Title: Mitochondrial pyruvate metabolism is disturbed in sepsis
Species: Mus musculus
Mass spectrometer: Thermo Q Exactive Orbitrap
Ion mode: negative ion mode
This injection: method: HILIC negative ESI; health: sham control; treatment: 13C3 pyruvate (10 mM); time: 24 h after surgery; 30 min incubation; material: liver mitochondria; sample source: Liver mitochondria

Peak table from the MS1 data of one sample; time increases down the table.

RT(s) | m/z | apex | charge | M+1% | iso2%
803 | 423.098 | 7.6e5 | - | - | -
804 | 191.092 | 1.4e6 | - | - | -
804 | 126.019 | 7.9e5 | - | - | -
805 | 76.039 | 1.1e6 | - | - | -
806 | 119.026 | 8.9e6 | - | - | -
806 | 118.023 | 3.0e6 | - | - | -
807 | 182.082 | 1.0e6 | - | - | -
807 | 146.046 | 5.7e5 | - | - | -
807 | 247.056 | 4.8e5 | - | - | -
807 | 212.074 | 1.5e7 | - | - | -
807 | 212.910 | 6.4e5 | - | - | -
808 | 147.030 | 3.1e6 | - | - | -
808 | 226.108 | 1.0e6 | - | - | -
808 | 192.061 | 9.3e5 | - | - | -
809 | 261.072 | 4.8e5 | - | - | -
810 | 112.985 | 1.2e7 | 1 | 2 | -
810 | 190.054 | 9.2e5 | - | - | -
810 | 75.036 | 5.1e5 | - | - | -
811 | 228.196 | 5.7e5 | - | - | -
812 | 147.030 | 4.4e6 | - | - | -
813 | 133.014 | 1.3e7 | - | - | -
814 | 116.928 | 1.5e7 | - | - | -
814 | 212.074 | 1.4e7 | - | - | -
815 | 130.944 | 9.0e6 | - | - | -
816 | 417.081 | 5.9e6 | 1 | 15 | -
816 | 629.134 | 1.3e6 | - | - | -
817 | 217.002 | 9.1e5 | - | - | -
817 | 251.055 | 5.3e5 | - | - | -
819 | 191.019 | 1.4e6 | - | - | -
821 | 137.027 | 1.1e7 | - | - | -
821 | 212.074 | 1.5e7 | - | - | -
823 | 117.019 | 1.4e7 | - | - | -
824 | 136.024 | 1.3e7 | - | - | -
824 | 117.019 | 1.5e7 | - | - | -
824 | 179.035 | 1.0e6 | - | - | -
825 | 433.054 | 2.6e6 | - | - | -
825 | 172.022 | 6.0e5 | - | - | -
828 | 118.050 | 1.4e6 | - | - | -
828 | 274.165 | 9.3e5 | 1 | 16 | -
829 | 134.045 | 1.1e6 | - | - | -
830 | 147.030 | 1.5e7 | - | - | -
830 | 116.928 | 1.5e7 | - | - | -
830 | 136.051 | 5.1e6 | - | - | -
830 | 161.082 | 1.4e6 | - | - | -
831 | 565.047 | 9.2e6 | 1 | 17 | 5
832 | 587.029 | 8.5e5 | 1 | 19 | -
832 | 117.010 | 8.8e5 | - | - | -
833 | 209.076 | 8.4e5 | - | - | -
834 | 135.021 | 1.5e7 | - | - | -
834 | 152.046 | 9.3e6 | - | - | -
834 | 134.017 | 5.9e6 | - | - | -
834 | 119.017 | 3.6e6 | - | - | -
834 | 118.014 | 2.1e6 | - | - | -
836 | 139.032 | 5.5e5 | - | - | -
836 | 628.055 | 9.9e5 | - | - | -
837 | 351.054 | 5.8e5 | - | - | -
838 | 166.051 | 5.0e5 | - | - | -
839 | 212.074 | 1.5e7 | - | - | -
839 | 188.056 | 1.1e7 | - | - | -
839 | 150.040 | 8.1e6 | - | - | -
839 | 143.071 | 4.2e6 | - | - | -
839 | 158.082 | 2.9e6 | 1 | 7 | -
839 | 135.019 | 6.8e5 | - | - | -
840 | 252.123 | 6.3e5 | - | - | -
840 | 88.039 | 5.9e5 | - | - | -
841 | 134.036 | 1.1e7 | - | - | -
841 | 150.040 | 9.3e6 | - | - | -
841 | 535.036 | 8.6e5 | - | - | -
841 | 212.074 | 1.5e7 | - | - | -
841 | 116.928 | 1.3e7 | - | - | -
841 | 202.108 | 7.1e6 | - | - | -
841 | 115.004 | 4.2e6 | - | - | -
841 | 89.043 | 2.5e6 | - | - | -
841 | 132.029 | 2.4e6 | - | - | -
842 | 167.065 | 5.6e5 | - | - | -
843 | 197.043 | 2.5e6 | 1 | 8 | -
843 | 149.036 | 4.8e5 | - | - | -
845 | 90.019 | 1.4e7 | - | - | -
846 | 212.074 | 1.5e7 | - | - | -
846 | 154.051 | 7.7e5 | - | - | -
847 | 116.928 | 1.4e7 | - | - | -
847 | 150.040 | 1.3e7 | 1 | 20 | -
847 | 145.014 | 9.0e6 | - | - | -
847 | 214.181 | 6.0e6 | - | - | -
847 | 169.012 | 8.2e5 | - | - | -
848 | 212.074 | 1.5e7 | - | - | -
849 | 254.102 | 2.1e6 | - | - | -
849 | 145.014 | 1.4e7 | - | - | -
849 | 155.002 | 6.3e6 | - | - | -
849 | 129.019 | 6.0e6 | 1 | 5 | -
849 | 128.035 | 3.8e6 | 1 | 6 | -
849 | 172.958 | 3.0e6 | - | - | -
849 | 144.066 | 2.8e6 | 1 | 6 | -
849 | 127.001 | 1.4e6 | - | - | -
849 | 163.025 | 6.7e5 | - | - | -
850 | 182.118 | 5.6e5 | - | - | -
851 | 190.060 | 7.1e5 | - | - | -
851 | 189.059 | 5.4e6 | 1 | 6 | -
851 | 270.058 | 6.2e5 | - | - | -
851 | 188.060 | 5.2e5 | - | - | -
852 | 287.980 | 9.7e5 | - | - | -
852 | 210.038 | 1.4e6 | - | - | -
853 | 170.046 | 1.4e6 | - | - | -
854 | 286.164 | 6.9e5 | - | - | -
855 | 99.009 | 1.8e6 | - | - | -
855 | 130.087 | 6.4e5 | - | - | -
855 | 147.012 | 1.3e6 | - | - | -
856 | 101.024 | 1.3e7 | - | - | -
856 | 588.074 | 5.1e5 | - | - | -
859 | 116.928 | 1.5e7 | - | - | -
859 | 161.045 | 6.5e6 | - | - | -
859 | 131.035 | 6.1e6 | - | - | -
859 | 149.009 | 7.4e5 | - | - | -
859 | 101.024 | 1.4e7 | - | - | -
859 | 90.019 | 1.4e7 | - | - | -
859 | 130.944 | 8.8e6 | - | - | -
859 | 129.092 | 9.5e5 | - | - | -
860 | 260.149 | 5.2e5 | - | - | -
861 | 104.034 | 7.1e5 | - | - | -
862 | 96.960 | 6.7e6 | - | - | -
863 | 150.031 | 4.9e6 | - | - | -
863 | 149.027 | 3.2e6 | - | - | -
863 | 166.996 | 2.4e6 | 1 | 6 | -
863 | 341.242 | 1.3e6 | - | - | -
863 | 153.056 | 1.2e6 | - | - | -
863 | 102.028 | 1.1e6 | - | - | -
863 | 105.038 | 8.9e5 | - | - | -
863 | 103.031 | 4.9e5 | - | - | -
863 | 148.024 | 3.3e6 | - | - | -
863 | 147.021 | 3.0e6 | - | - | -
864 | 116.928 | 1.4e7 | - | - | -
865 | 155.071 | 6.4e6 | - | - | -
865 | 270.133 | 5.9e5 | - | - | -
865 | 115.050 | 4.7e5 | - | - | -
866 | 118.998 | 1.1e6 | - | - | -
866 | 117.010 | 5.1e5 | - | - | -
866 | 162.049 | 4.8e5 | - | - | -
867 | 244.938 | 1.1e6 | - | - | -
867 | 118.014 | 1.1e6 | - | - | -
868 | 238.108 | 8.1e5 | - | - | -
870 | 346.053 | 1.7e6 | 1 | 11 | -
871 | 133.014 | 9.4e6 | - | - | -
871 | 147.021 | 1.5e6 | - | - | -
872 | 242.175 | 5.1e5 | - | - | -
872 | 299.920 | 5.1e5 | - | - | -
873 | 130.944 | 8.7e6 | - | - | -
873 | 173.082 | 4.8e6 | 1 | 10 | -
873 | 113.061 | 1.2e6 | - | - | -
873 | 215.184 | 8.0e5 | - | - | -
873 | 124.040 | 6.4e5 | - | - | -
873 | 201.076 | 9.4e5 | - | - | -
873 | 116.983 | 6.9e5 | - | - | -
875 | 116.928 | 1.3e7 | - | - | -
875 | 165.050 | 5.5e5 | - | - | -
876 | 181.045 | 1.1e7 | - | - | -
877 | 90.995 | 1.1e6 | - | - | -
878 | 183.060 | 1.7e6 | - | - | -
878 | 155.071 | 1.3e7 | - | - | -
878 | 175.097 | 7.6e6 | - | - | -
878 | 141.019 | 8.1e5 | - | - | -
879 | 90.995 | 1.5e6 | - | - | -
879 | 97.066 | 6.8e5 | - | - | -
881 | 212.074 | 1.5e7 | - | - | -
881 | 131.071 | 1.3e6 | - | - | -
882 | 580.046 | 8.8e5 | - | - | -
883 | 116.928 | 1.3e7 | - | - | -
883 | 175.097 | 8.8e6 | - | - | -
883 | 130.944 | 8.0e6 | - | - | -
883 | 151.071 | 4.2e6 | - | - | -
883 | 150.067 | 3.0e6 | - | - | -
883 | 227.147 | 4.8e5 | - | - | -
884 | 558.064 | 1.2e7 | 1 | 15 | 3
884 | 149.064 | 2.9e6 | - | - | -
884 | 148.060 | 6.7e5 | - | - | -
884 | 312.995 | 6.1e5 | - | - | -
885 | 175.097 | 8.7e6 | - | - | -
885 | 147.057 | 2.4e6 | - | - | -
885 | 156.066 | 9.7e5 | - | - | -
885 | 141.017 | 1.5e7 | - | - | -
885 | 88.988 | 1.1e7 | 1 | 3 | -
886 | 163.034 | 3.6e6 | - | - | -
887 | 180.041 | 5.0e6 | - | - | -
889 | 115.040 | 1.0e7 | - | - | -
889 | 175.097 | 8.5e6 | - | - | -
889 | 101.024 | 7.9e6 | - | - | -
889 | 170.991 | 5.6e5 | - | - | -
889 | 116.928 | 1.3e7 | - | - | -
889 | 145.050 | 4.2e6 | 1 | 7 | -
891 | 440.048 | 3.5e6 | 1 | 17 | -
892 | 217.966 | 1.2e6 | - | - | -
892 | 89.015 | 8.2e5 | - | - | -
893 | 363.095 | 2.5e6 | - | - | -
893 | 442.047 | 1.6e6 | 1 | 16 | -
893 | 293.021 | 5.3e5 | - | - | -
893 | 280.969 | 2.2e6 | 1 | 12 | -
894 | 155.071 | 1.1e7 | - | - | -
894 | 180.041 | 6.0e6 | - | - | -
894 | 117.033 | 5.9e5 | - | - | -
895 | 203.026 | 5.0e6 | - | - | -
895 | 118.041 | 4.7e6 | - | - | -
